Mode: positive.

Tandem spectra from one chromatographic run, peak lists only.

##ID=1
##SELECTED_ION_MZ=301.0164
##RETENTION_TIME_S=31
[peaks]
96.044 [5]
136.064 [5]
155.103 [5]
169.058 [8]
185.081 [15]
186.090 [56]
187.096 [10]
191.058 [5]
204.039 [7]
206.056 [6]
221.057 [100]
222.049 [7]
223.055 [16]
242.128 [5]
251.059 [5]
290.051 [5]
299.061 [7]
301.015 [20]

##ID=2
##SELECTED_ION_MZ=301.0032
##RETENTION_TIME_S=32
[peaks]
107.049 [4]
156.044 [3]
159.113 [3]
169.056 [7]
185.083 [19]
186.050 [4]
186.089 [58]
196.113 [3]
200.007 [3]
203.052 [6]
204.032 [7]
206.021 [4]
221.060 [100]
222.063 [11]
223.056 [22]
227.053 [4]
264.131 [3]
299.091 [4]

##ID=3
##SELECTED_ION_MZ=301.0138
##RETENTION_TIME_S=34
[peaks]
92.070 [4]
145.062 [6]
157.084 [9]
162.071 [4]
163.040 [4]
169.082 [5]
181.032 [4]
184.076 [7]
185.079 [22]
186.089 [66]
204.030 [11]
220.956 [5]
221.059 [100]
222.062 [19]
223.056 [16]
267.183 [4]
299.119 [5]
301.016 [27]

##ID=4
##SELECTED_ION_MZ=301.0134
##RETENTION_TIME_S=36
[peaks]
107.060 [5]
139.084 [4]
162.081 [4]
182.042 [3]
184.082 [3]
185.082 [33]
186.089 [48]
187.094 [4]
202.102 [3]
204.041 [3]
206.028 [4]
219.046 [8]
221.060 [100]
222.059 [8]
223.055 [32]
239.013 [4]
247.031 [3]
283.176 [5]

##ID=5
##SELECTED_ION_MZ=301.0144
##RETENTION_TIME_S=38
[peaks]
123.044 [4]
129.104 [2]
130.061 [2]
157.088 [3]
169.063 [3]
178.076 [2]
185.081 [16]
186.090 [30]
187.092 [7]
204.032 [7]
206.034 [3]
209.067 [2]
219.047 [3]
221.060 [100]
222.060 [15]
223.055 [18]
299.141 [3]
301.016 [29]

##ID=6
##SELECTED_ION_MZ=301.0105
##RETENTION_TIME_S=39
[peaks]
159.120 [2]
180.032 [2]
185.085 [20]
186.088 [27]
187.090 [4]
195.124 [2]
204.032 [4]
206.023 [2]
219.043 [2]
220.135 [2]
221.058 [100]
222.059 [12]
222.094 [2]
223.053 [14]
272.062 [2]
281.176 [2]
283.186 [2]
299.028 [2]

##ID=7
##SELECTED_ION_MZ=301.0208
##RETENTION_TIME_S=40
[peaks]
108.065 [2]
174.989 [4]
185.078 [14]
186.090 [41]
187.083 [3]
194.053 [2]
200.046 [3]
204.030 [3]
212.068 [2]
213.068 [3]
219.040 [5]
220.043 [3]
221.059 [100]
222.062 [11]
223.058 [11]
299.095 [4]
299.152 [5]
301.019 [20]

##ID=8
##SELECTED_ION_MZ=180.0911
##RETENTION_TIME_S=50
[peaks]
84.963 [6]
97.101 [6]
118.046 [6]
121.069 [6]
123.061 [10]
125.097 [4]
127.052 [11]
135.044 [4]
140.065 [7]
147.046 [5]
151.071 [6]
153.065 [6]
156.963 [5]
159.971 [6]
161.064 [6]
166.918 [6]
171.086 [100]
180.092 [46]

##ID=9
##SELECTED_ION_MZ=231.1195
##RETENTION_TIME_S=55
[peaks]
85.047 [6]
116.985 [8]
117.075 [7]
118.943 [9]
135.945 [6]
166.077 [7]
177.095 [9]
194.010 [6]
194.098 [7]
213.117 [15]
231.120 [100]

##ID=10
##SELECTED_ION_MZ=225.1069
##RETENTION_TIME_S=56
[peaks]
130.999 [6]
135.046 [7]
136.077 [9]
169.089 [10]
174.984 [7]
180.065 [9]
181.952 [5]
187.080 [5]
191.146 [12]
203.061 [8]
209.153 [6]
225.109 [100]

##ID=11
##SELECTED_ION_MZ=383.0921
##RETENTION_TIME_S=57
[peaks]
125.098 [10]
131.108 [9]
149.112 [8]
161.027 [8]
167.028 [10]
181.083 [25]
183.096 [16]
197.056 [7]
197.079 [8]
221.041 [11]
223.094 [24]
225.109 [36]
226.112 [9]
271.047 [7]
342.031 [8]
355.063 [7]
365.121 [8]
383.094 [100]

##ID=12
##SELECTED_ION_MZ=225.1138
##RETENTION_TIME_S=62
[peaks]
95.049 [8]
98.067 [8]
135.085 [10]
143.102 [9]
147.049 [10]
153.020 [8]
162.964 [12]
165.997 [7]
178.121 [8]
179.073 [14]
207.060 [6]
207.098 [10]
207.142 [13]
225.111 [100]

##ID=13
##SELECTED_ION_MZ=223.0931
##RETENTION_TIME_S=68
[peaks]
104.040 [8]
112.986 [8]
123.851 [8]
137.058 [7]
149.078 [7]
151.098 [7]
159.114 [7]
161.088 [6]
164.072 [11]
177.051 [6]
178.079 [6]
179.077 [13]
181.047 [9]
204.062 [6]
205.128 [7]
207.099 [9]
211.070 [8]
223.096 [100]

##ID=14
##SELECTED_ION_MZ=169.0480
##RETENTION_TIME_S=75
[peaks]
109.018 [6]
111.083 [7]
123.046 [12]
123.079 [7]
126.030 [26]
127.053 [10]
130.006 [6]
141.056 [49]
142.055 [5]
148.019 [5]
151.047 [8]
151.073 [8]
151.954 [7]
154.041 [7]
159.069 [8]
169.050 [100]

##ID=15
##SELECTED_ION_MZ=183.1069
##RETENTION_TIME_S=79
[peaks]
89.939 [11]
93.069 [17]
95.084 [11]
99.039 [23]
109.103 [15]
113.058 [16]
115.979 [17]
123.033 [21]
123.079 [29]
125.060 [51]
137.061 [28]
137.093 [33]
148.084 [31]
150.038 [23]
155.108 [23]
159.972 [27]
165.087 [100]
166.048 [24]

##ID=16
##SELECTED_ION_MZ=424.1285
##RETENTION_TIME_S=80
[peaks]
111.006 [6]
119.048 [7]
123.045 [47]
139.038 [48]
161.057 [7]
165.055 [15]
181.051 [14]
207.043 [9]
211.112 [7]
223.094 [55]
225.106 [36]
226.109 [8]
265.092 [10]
291.084 [100]
292.086 [21]
331.143 [6]
343.992 [6]
405.361 [6]

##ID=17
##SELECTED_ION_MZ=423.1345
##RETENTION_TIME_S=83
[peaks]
123.043 [17]
124.027 [7]
139.038 [54]
147.036 [13]
165.058 [28]
169.049 [10]
179.074 [7]
189.005 [7]
207.063 [7]
208.070 [7]
215.062 [8]
223.095 [82]
225.108 [39]
226.870 [8]
290.102 [7]
291.086 [100]
292.094 [10]
335.084 [9]

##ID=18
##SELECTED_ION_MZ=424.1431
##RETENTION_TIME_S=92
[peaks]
123.039 [24]
133.039 [9]
133.084 [7]
139.038 [43]
147.043 [10]
153.056 [7]
165.044 [11]
166.058 [7]
189.056 [6]
207.068 [12]
237.112 [7]
273.078 [6]
291.085 [100]
292.089 [17]
292.194 [6]
293.093 [10]
294.079 [6]
322.151 [8]

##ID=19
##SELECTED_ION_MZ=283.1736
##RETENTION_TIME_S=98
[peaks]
89.060 [83]
133.084 [83]
139.040 [9]
162.009 [8]
165.074 [8]
177.112 [18]
183.934 [10]
189.086 [8]
195.123 [13]
221.136 [17]
223.103 [12]
224.096 [9]
240.145 [9]
244.066 [9]
255.067 [10]
255.988 [8]
265.137 [8]
283.172 [100]

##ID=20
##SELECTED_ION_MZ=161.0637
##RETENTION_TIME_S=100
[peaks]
107.088 [11]
115.053 [9]
116.978 [6]
124.987 [6]
139.051 [19]
140.052 [9]
142.098 [8]
142.999 [5]
148.056 [10]
161.064 [100]

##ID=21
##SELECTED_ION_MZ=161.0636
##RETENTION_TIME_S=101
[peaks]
119.031 [8]
133.956 [9]
139.051 [28]
139.980 [5]
141.958 [7]
146.044 [12]
151.072 [9]
161.064 [100]

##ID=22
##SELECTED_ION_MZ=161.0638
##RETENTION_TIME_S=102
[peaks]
126.043 [19]
139.048 [10]
145.015 [6]
148.057 [8]
155.024 [5]
161.064 [100]

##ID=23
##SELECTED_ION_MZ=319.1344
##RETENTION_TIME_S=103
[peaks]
99.121 [5]
155.061 [5]
166.056 [6]
178.053 [6]
183.017 [5]
197.008 [5]
209.007 [6]
223.044 [6]
232.062 [6]
233.068 [7]
234.982 [6]
249.066 [5]
261.033 [6]
277.087 [5]
313.134 [7]
317.151 [7]
317.203 [14]
319.137 [100]

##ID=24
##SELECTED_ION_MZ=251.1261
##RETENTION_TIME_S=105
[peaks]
89.032 [5]
89.056 [7]
107.077 [5]
131.074 [6]
144.933 [5]
145.063 [5]
152.119 [6]
154.070 [5]
171.102 [5]
180.077 [4]
204.972 [6]
209.028 [5]
210.049 [8]
219.060 [6]
228.070 [5]
235.156 [6]
246.989 [4]
251.127 [100]

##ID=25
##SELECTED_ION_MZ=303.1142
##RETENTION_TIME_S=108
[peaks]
86.092 [3]
122.038 [7]
126.097 [3]
137.060 [100]
138.064 [13]
141.073 [3]
149.058 [7]
181.064 [9]
196.137 [3]
213.092 [5]
221.066 [6]
222.995 [4]
223.082 [3]
224.078 [3]
271.121 [3]
272.139 [4]
273.122 [6]
274.116 [6]

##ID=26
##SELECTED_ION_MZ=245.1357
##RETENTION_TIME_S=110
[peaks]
95.050 [12]
102.058 [8]
131.001 [10]
132.078 [5]
144.050 [5]
144.106 [7]
153.091 [17]
169.073 [7]
186.137 [7]
194.130 [6]
203.025 [6]
209.073 [6]
209.151 [7]
211.069 [7]
211.131 [5]
222.078 [9]
243.056 [7]
245.137 [100]

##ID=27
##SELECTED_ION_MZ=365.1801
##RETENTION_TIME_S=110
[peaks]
132.080 [5]
137.060 [12]
153.058 [6]
167.066 [19]
168.073 [7]
179.082 [6]
181.004 [8]
185.082 [5]
186.077 [5]
193.060 [10]
203.046 [7]
212.062 [5]
219.049 [6]
305.147 [6]
347.166 [41]
348.171 [17]
363.157 [14]
365.178 [100]

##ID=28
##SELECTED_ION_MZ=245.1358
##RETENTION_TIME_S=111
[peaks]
95.049 [9]
99.052 [5]
102.088 [7]
121.099 [8]
145.100 [4]
152.082 [5]
153.091 [13]
159.184 [7]
161.045 [5]
174.047 [5]
209.040 [5]
211.135 [17]
213.139 [8]
236.099 [5]
245.135 [100]

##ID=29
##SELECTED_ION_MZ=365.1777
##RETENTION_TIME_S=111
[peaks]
89.029 [12]
123.045 [11]
151.093 [10]
153.049 [13]
156.998 [10]
167.071 [47]
168.070 [17]
181.069 [10]
185.077 [8]
191.076 [10]
270.048 [11]
283.096 [9]
287.049 [12]
311.914 [9]
345.137 [12]
347.170 [45]
348.169 [9]
365.177 [100]

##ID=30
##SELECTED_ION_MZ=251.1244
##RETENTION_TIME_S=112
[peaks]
102.051 [6]
122.056 [4]
144.957 [4]
148.983 [4]
157.087 [4]
189.104 [4]
196.040 [5]
207.096 [6]
216.146 [4]
228.092 [8]
229.060 [6]
234.035 [4]
245.090 [5]
249.151 [4]
251.127 [100]

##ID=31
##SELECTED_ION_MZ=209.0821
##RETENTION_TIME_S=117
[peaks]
99.046 [8]
117.080 [6]
124.049 [7]
131.107 [10]
133.085 [8]
136.084 [7]
137.057 [12]
151.050 [10]
153.090 [6]
164.003 [6]
165.141 [7]
167.108 [6]
169.126 [8]
177.057 [6]
179.036 [17]
191.075 [10]
194.058 [23]
209.080 [100]

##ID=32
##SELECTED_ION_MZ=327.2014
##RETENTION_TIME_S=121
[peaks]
89.058 [62]
111.077 [6]
133.086 [82]
134.089 [18]
145.063 [5]
177.112 [55]
178.112 [8]
197.047 [6]
208.068 [7]
239.145 [6]
265.163 [6]
268.073 [11]
268.832 [7]
281.052 [6]
283.133 [6]
311.115 [6]
325.161 [9]
327.199 [100]

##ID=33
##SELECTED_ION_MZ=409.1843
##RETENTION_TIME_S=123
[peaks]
85.064 [5]
125.059 [4]
156.073 [5]
189.034 [5]
195.047 [5]
207.064 [4]
207.108 [4]
216.123 [5]
226.122 [5]
233.068 [5]
251.080 [4]
275.087 [7]
277.094 [8]
321.119 [7]
365.143 [19]
384.880 [4]
407.187 [6]
409.186 [100]

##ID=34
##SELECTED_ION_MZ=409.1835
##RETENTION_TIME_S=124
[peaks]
93.067 [5]
183.964 [4]
223.086 [7]
251.131 [4]
261.079 [7]
268.026 [4]
277.089 [6]
278.160 [4]
279.081 [4]
281.742 [4]
282.187 [4]
355.129 [4]
363.213 [4]
365.147 [24]
366.154 [7]
391.190 [8]
407.189 [4]
409.186 [100]

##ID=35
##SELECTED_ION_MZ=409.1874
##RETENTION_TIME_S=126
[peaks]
89.058 [2]
97.025 [2]
151.033 [2]
162.066 [2]
211.101 [2]
227.056 [2]
275.087 [2]
291.027 [2]
294.137 [2]
315.084 [2]
344.995 [2]
365.144 [3]
391.194 [16]
392.197 [3]
392.223 [2]
393.133 [2]
407.213 [4]
409.186 [100]

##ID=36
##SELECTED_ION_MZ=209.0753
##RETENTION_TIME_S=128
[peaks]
85.031 [12]
109.063 [5]
109.104 [5]
124.995 [4]
133.056 [4]
137.094 [4]
163.089 [5]
164.127 [5]
166.126 [4]
167.106 [6]
191.108 [8]
209.079 [100]

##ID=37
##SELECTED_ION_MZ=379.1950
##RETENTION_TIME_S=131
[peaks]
128.088 [8]
163.116 [6]
167.072 [6]
179.071 [6]
183.063 [6]
205.097 [6]
225.075 [6]
248.063 [6]
272.037 [8]
285.163 [7]
292.075 [7]
302.097 [8]
319.136 [10]
347.167 [22]
348.167 [8]
361.183 [38]
377.145 [18]
379.195 [100]

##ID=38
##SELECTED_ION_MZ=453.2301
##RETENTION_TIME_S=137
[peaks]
85.023 [3]
97.064 [3]
109.063 [4]
151.042 [3]
180.106 [3]
241.139 [3]
251.081 [3]
267.154 [6]
274.083 [3]
331.116 [4]
383.838 [4]
409.171 [5]
435.223 [24]
436.225 [4]
437.226 [3]
446.202 [3]
451.194 [4]
453.233 [100]

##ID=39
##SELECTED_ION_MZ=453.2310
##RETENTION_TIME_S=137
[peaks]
207.058 [2]
213.111 [2]
215.068 [2]
250.072 [2]
251.110 [2]
265.103 [3]
267.116 [2]
276.118 [2]
303.175 [2]
397.032 [2]
409.181 [4]
431.497 [2]
435.113 [2]
435.217 [24]
436.223 [7]
450.273 [2]
451.203 [4]
453.232 [100]

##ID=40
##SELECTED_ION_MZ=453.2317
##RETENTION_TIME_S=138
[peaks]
128.086 [2]
160.056 [2]
181.056 [3]
267.159 [4]
288.139 [2]
291.130 [3]
297.135 [2]
309.063 [3]
342.679 [3]
385.128 [3]
403.138 [3]
413.116 [2]
423.088 [3]
435.223 [22]
436.225 [5]
437.229 [2]
451.211 [9]
453.231 [100]

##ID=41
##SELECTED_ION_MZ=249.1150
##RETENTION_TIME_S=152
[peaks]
80.058 [4]
95.048 [4]
129.056 [4]
160.084 [4]
161.064 [9]
163.029 [9]
169.083 [4]
196.087 [6]
205.088 [7]
207.050 [8]
216.077 [4]
218.111 [6]
219.090 [4]
221.080 [5]
227.107 [4]
228.105 [4]
229.101 [6]
249.115 [100]

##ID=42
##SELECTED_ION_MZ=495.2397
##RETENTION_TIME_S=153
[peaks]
153.018 [3]
177.058 [2]
211.074 [4]
213.072 [3]
237.091 [2]
239.095 [3]
241.125 [2]
251.127 [3]
267.152 [4]
283.156 [3]
295.132 [3]
297.138 [2]
323.135 [3]
395.060 [3]
437.232 [7]
438.229 [5]
449.224 [3]
495.241 [100]

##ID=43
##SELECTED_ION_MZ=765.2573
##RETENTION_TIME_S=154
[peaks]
181.051 [10]
186.048 [6]
208.064 [5]
235.097 [9]
276.133 [7]
277.119 [6]
287.017 [10]
310.098 [7]
351.126 [6]
425.201 [8]
563.147 [6]
597.200 [6]
601.175 [6]
602.203 [8]
603.210 [18]
683.237 [6]
761.325 [6]
765.262 [100]

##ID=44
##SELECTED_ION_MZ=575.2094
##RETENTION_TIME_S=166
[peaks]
89.061 [6]
103.038 [6]
127.031 [5]
143.078 [5]
167.106 [5]
204.060 [5]
219.117 [6]
233.089 [6]
263.146 [5]
267.161 [16]
329.122 [12]
351.202 [5]
410.164 [6]
413.165 [14]
523.320 [7]
527.293 [8]
573.275 [7]
575.214 [100]

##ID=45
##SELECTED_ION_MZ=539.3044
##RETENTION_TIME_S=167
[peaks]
137.057 [1]
145.052 [1]
181.049 [20]
182.053 [2]
197.081 [3]
199.061 [3]
201.090 [1]
213.061 [1]
219.138 [1]
267.156 [4]
293.134 [1]
313.143 [1]
325.097 [2]
343.099 [2]
403.134 [1]
537.171 [2]
537.290 [2]
539.303 [100]

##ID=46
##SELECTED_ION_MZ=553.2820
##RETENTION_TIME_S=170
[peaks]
181.049 [76]
182.054 [5]
183.056 [3]
193.078 [2]
199.060 [5]
251.073 [2]
272.111 [2]
308.159 [3]
309.057 [3]
319.111 [3]
325.087 [3]
340.130 [3]
343.104 [8]
344.108 [4]
481.164 [5]
495.280 [8]
551.325 [2]
553.285 [100]

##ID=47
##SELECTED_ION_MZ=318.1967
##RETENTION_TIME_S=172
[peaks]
80.055 [28]
89.058 [100]
102.067 [17]
111.067 [11]
124.082 [28]
133.085 [95]
146.091 [14]
147.045 [18]
155.099 [27]
165.018 [18]
167.033 [56]
177.114 [28]
181.055 [12]
199.127 [20]
221.140 [11]
271.094 [11]
275.084 [11]
306.087 [10]

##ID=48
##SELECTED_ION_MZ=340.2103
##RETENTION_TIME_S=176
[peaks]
80.055 [16]
89.060 [72]
102.069 [20]
111.072 [12]
124.078 [20]
125.078 [5]
133.085 [100]
142.092 [6]
146.095 [9]
155.098 [28]
162.070 [6]
168.107 [10]
174.059 [4]
177.114 [56]
199.127 [5]
221.140 [8]
267.159 [4]
331.095 [4]

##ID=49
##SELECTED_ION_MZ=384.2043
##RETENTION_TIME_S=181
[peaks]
89.058 [6]
125.080 [2]
133.087 [6]
144.075 [2]
166.090 [2]
177.114 [2]
181.048 [3]
221.100 [2]
252.099 [2]
310.097 [2]
340.995 [3]
351.182 [2]
365.191 [3]
373.103 [2]
381.696 [5]
382.199 [7]
382.691 [2]
384.203 [100]

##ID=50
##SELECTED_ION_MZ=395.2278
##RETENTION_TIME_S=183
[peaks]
89.058 [76]
102.068 [8]
133.086 [100]
144.077 [43]
155.100 [15]
166.090 [40]
168.109 [8]
177.114 [58]
188.103 [32]
195.121 [7]
199.125 [6]
210.114 [25]
221.141 [11]
232.127 [12]
262.155 [22]
263.152 [10]
384.237 [8]
393.222 [9]

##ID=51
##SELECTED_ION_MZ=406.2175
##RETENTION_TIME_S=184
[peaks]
84.042 [1]
89.058 [7]
133.085 [9]
135.086 [1]
144.082 [2]
151.051 [1]
166.091 [5]
188.103 [8]
210.117 [3]
238.128 [1]
254.141 [1]
324.082 [1]
353.119 [2]
396.219 [2]
403.199 [2]
403.712 [11]
404.216 [3]
406.218 [100]

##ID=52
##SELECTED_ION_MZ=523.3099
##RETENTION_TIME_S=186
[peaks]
109.030 [1]
140.048 [2]
177.074 [1]
181.049 [21]
185.083 [8]
199.059 [2]
207.068 [1]
235.042 [1]
267.161 [2]
275.126 [1]
343.097 [2]
422.706 [1]
436.214 [2]
437.207 [1]
448.091 [1]
520.682 [1]
521.294 [7]
523.309 [100]

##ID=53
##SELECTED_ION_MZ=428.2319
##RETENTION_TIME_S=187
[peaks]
89.058 [5]
133.087 [3]
144.077 [3]
166.090 [4]
177.111 [3]
188.103 [2]
210.119 [5]
232.071 [3]
232.135 [1]
254.139 [1]
373.209 [1]
395.231 [1]
417.239 [4]
417.741 [2]
425.220 [3]
425.729 [7]
426.219 [2]
428.231 [100]

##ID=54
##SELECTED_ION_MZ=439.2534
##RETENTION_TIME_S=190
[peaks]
89.059 [100]
102.067 [12]
133.085 [87]
134.089 [13]
144.077 [68]
153.083 [9]
155.099 [24]
164.108 [8]
166.090 [78]
175.099 [8]
177.113 [58]
188.104 [39]
199.122 [11]
210.118 [47]
232.131 [18]
351.181 [9]
437.210 [10]
437.248 [15]

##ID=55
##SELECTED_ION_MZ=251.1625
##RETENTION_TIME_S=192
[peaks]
83.049 [10]
95.049 [8]
138.062 [4]
145.073 [9]
149.084 [5]
161.135 [6]
163.111 [5]
169.069 [6]
174.067 [5]
174.098 [5]
191.084 [5]
193.085 [6]
197.132 [5]
211.077 [5]
211.126 [5]
216.107 [7]
243.994 [5]
251.160 [100]

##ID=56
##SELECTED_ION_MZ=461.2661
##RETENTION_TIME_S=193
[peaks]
87.042 [9]
89.059 [100]
99.040 [5]
124.078 [7]
133.085 [61]
134.087 [7]
144.077 [53]
155.099 [18]
166.091 [59]
177.111 [35]
188.103 [43]
199.126 [15]
210.112 [11]
221.139 [25]
232.130 [26]
243.150 [10]
254.141 [5]
450.277 [8]

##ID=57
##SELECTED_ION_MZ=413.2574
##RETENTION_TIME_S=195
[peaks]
89.060 [97]
102.067 [35]
124.081 [57]
133.087 [100]
146.094 [36]
155.099 [66]
167.072 [17]
177.113 [65]
199.129 [17]
208.134 [12]
212.143 [12]
221.140 [33]
234.082 [11]
259.180 [11]
270.079 [11]
296.184 [11]
303.079 [14]
411.272 [36]

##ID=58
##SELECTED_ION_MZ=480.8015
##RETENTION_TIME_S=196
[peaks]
89.058 [61]
124.080 [15]
133.085 [100]
144.078 [26]
146.095 [10]
166.090 [38]
177.111 [67]
188.102 [19]
199.129 [16]
210.116 [15]
221.139 [44]
230.151 [12]
232.134 [19]
243.153 [12]
254.142 [9]
265.166 [17]
472.284 [10]
479.244 [19]

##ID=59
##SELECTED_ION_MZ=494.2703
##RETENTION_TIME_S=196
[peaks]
87.046 [2]
89.060 [5]
133.085 [10]
143.049 [2]
144.079 [4]
166.092 [3]
177.112 [5]
188.101 [2]
210.116 [3]
232.130 [2]
276.154 [2]
483.276 [11]
483.783 [4]
491.262 [13]
491.763 [8]
492.192 [2]
492.276 [3]
494.269 [100]

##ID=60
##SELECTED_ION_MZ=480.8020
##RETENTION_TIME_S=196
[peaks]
89.060 [100]
90.062 [24]
131.050 [14]
133.085 [74]
144.078 [52]
166.091 [92]
177.112 [90]
188.103 [67]
210.119 [34]
221.137 [56]
232.129 [25]
243.157 [25]
265.164 [16]
461.163 [22]
472.799 [22]
478.248 [42]
478.294 [15]
479.258 [31]

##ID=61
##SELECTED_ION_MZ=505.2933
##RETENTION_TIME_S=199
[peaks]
89.060 [100]
133.085 [71]
134.088 [8]
144.077 [41]
166.090 [45]
177.111 [58]
178.116 [10]
181.049 [12]
188.103 [64]
199.125 [14]
210.114 [25]
221.139 [17]
232.129 [14]
254.144 [15]
283.173 [8]
503.271 [9]
503.317 [8]
505.291 [20]

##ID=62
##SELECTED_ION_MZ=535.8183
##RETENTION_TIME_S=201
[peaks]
89.060 [41]
133.085 [100]
144.079 [22]
166.093 [31]
177.111 [29]
188.106 [20]
199.120 [10]
210.115 [14]
221.138 [12]
232.128 [29]
265.163 [11]
298.172 [11]
322.109 [11]
505.295 [13]
513.278 [13]
527.305 [82]
527.814 [36]
533.841 [14]

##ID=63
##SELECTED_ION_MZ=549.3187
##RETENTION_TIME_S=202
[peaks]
87.045 [17]
89.060 [100]
102.065 [8]
133.085 [92]
134.091 [8]
144.077 [16]
155.099 [8]
166.089 [58]
177.113 [77]
188.106 [61]
199.123 [15]
210.121 [38]
221.137 [39]
232.130 [27]
254.141 [22]
265.162 [11]
276.157 [14]
283.175 [15]

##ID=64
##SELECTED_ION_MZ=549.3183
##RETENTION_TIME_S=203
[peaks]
89.059 [84]
90.066 [11]
133.086 [100]
144.077 [38]
155.097 [12]
166.090 [35]
177.110 [93]
188.103 [72]
210.115 [37]
221.138 [33]
222.148 [13]
223.114 [13]
232.132 [23]
243.154 [14]
254.138 [30]
265.168 [13]
327.198 [18]
547.336 [16]

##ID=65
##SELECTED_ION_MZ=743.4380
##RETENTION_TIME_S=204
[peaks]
134.091 [1]
191.132 [1]
214.090 [1]
225.078 [1]
281.092 [1]
337.085 [1]
355.142 [1]
395.261 [1]
429.187 [1]
446.144 [1]
522.697 [1]
560.148 [1]
592.221 [1]
740.411 [1]
741.238 [2]
741.331 [2]
741.427 [5]
743.439 [100]

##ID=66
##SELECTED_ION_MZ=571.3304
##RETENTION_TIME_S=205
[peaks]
87.042 [10]
89.058 [71]
131.072 [9]
133.085 [100]
144.077 [29]
166.090 [38]
177.112 [40]
184.072 [74]
188.104 [23]
199.122 [15]
210.118 [32]
221.137 [33]
232.129 [32]
254.146 [8]
265.166 [13]
568.857 [8]
569.317 [9]
569.337 [8]

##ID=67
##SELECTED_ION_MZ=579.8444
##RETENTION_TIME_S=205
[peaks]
89.059 [46]
133.085 [61]
166.093 [24]
177.112 [56]
188.103 [23]
209.078 [33]
210.115 [34]
221.139 [20]
232.124 [33]
254.147 [35]
276.153 [38]
339.122 [24]
381.183 [25]
568.847 [23]
571.334 [67]
571.833 [47]
578.295 [28]
579.836 [100]

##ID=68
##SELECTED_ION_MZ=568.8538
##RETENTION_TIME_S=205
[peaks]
89.059 [98]
133.087 [67]
134.089 [15]
144.077 [24]
166.091 [38]
177.112 [53]
184.072 [100]
188.103 [37]
199.131 [14]
210.113 [17]
221.139 [14]
243.153 [20]
254.139 [27]
265.166 [18]
276.156 [16]
560.345 [16]
567.306 [33]
568.854 [15]

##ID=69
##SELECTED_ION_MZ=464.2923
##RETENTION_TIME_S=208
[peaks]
80.055 [16]
89.059 [100]
102.069 [16]
107.048 [30]
131.050 [23]
133.087 [82]
155.098 [39]
162.106 [20]
164.104 [17]
168.107 [20]
177.112 [84]
199.126 [29]
221.137 [23]
283.171 [42]
307.169 [45]
349.183 [24]
409.214 [18]
461.258 [15]

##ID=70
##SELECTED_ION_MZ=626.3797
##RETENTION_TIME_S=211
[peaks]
89.058 [10]
102.067 [4]
133.087 [18]
177.112 [14]
199.126 [8]
221.139 [10]
232.924 [4]
243.150 [5]
245.939 [4]
265.167 [9]
290.928 [4]
413.981 [3]
540.001 [5]
541.003 [4]
559.022 [6]
622.021 [4]
623.032 [100]
624.033 [28]

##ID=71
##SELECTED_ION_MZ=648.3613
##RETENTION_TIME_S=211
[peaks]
89.058 [5]
121.062 [4]
133.084 [11]
134.088 [4]
147.101 [3]
166.089 [3]
177.111 [8]
232.127 [3]
298.674 [4]
347.191 [4]
363.176 [4]
637.373 [10]
637.871 [6]
645.355 [13]
645.886 [13]
646.299 [6]
646.387 [17]
648.361 [100]

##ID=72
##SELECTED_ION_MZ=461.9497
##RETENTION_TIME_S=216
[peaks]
89.060 [100]
102.069 [39]
117.089 [20]
124.081 [35]
133.085 [90]
134.089 [16]
146.092 [16]
147.097 [17]
155.098 [48]
166.091 [37]
173.099 [22]
177.111 [77]
178.118 [19]
199.124 [35]
210.117 [25]
221.138 [21]
323.145 [16]
353.201 [17]

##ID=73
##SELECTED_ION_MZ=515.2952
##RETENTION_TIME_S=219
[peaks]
89.057 [10]
133.084 [20]
155.101 [6]
166.089 [5]
177.113 [5]
188.102 [5]
215.123 [6]
217.120 [9]
221.140 [5]
233.111 [5]
251.079 [4]
339.117 [3]
391.235 [3]
512.289 [11]
512.782 [9]
513.281 [33]
513.614 [18]
515.294 [100]

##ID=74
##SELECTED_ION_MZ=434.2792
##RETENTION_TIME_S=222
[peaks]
89.059 [100]
91.074 [17]
103.074 [33]
109.072 [20]
111.081 [21]
124.081 [18]
133.085 [54]
135.116 [21]
147.100 [34]
177.112 [56]
233.112 [19]
235.147 [21]
250.153 [21]
251.082 [23]
375.190 [27]
378.696 [19]
431.236 [24]
431.748 [17]
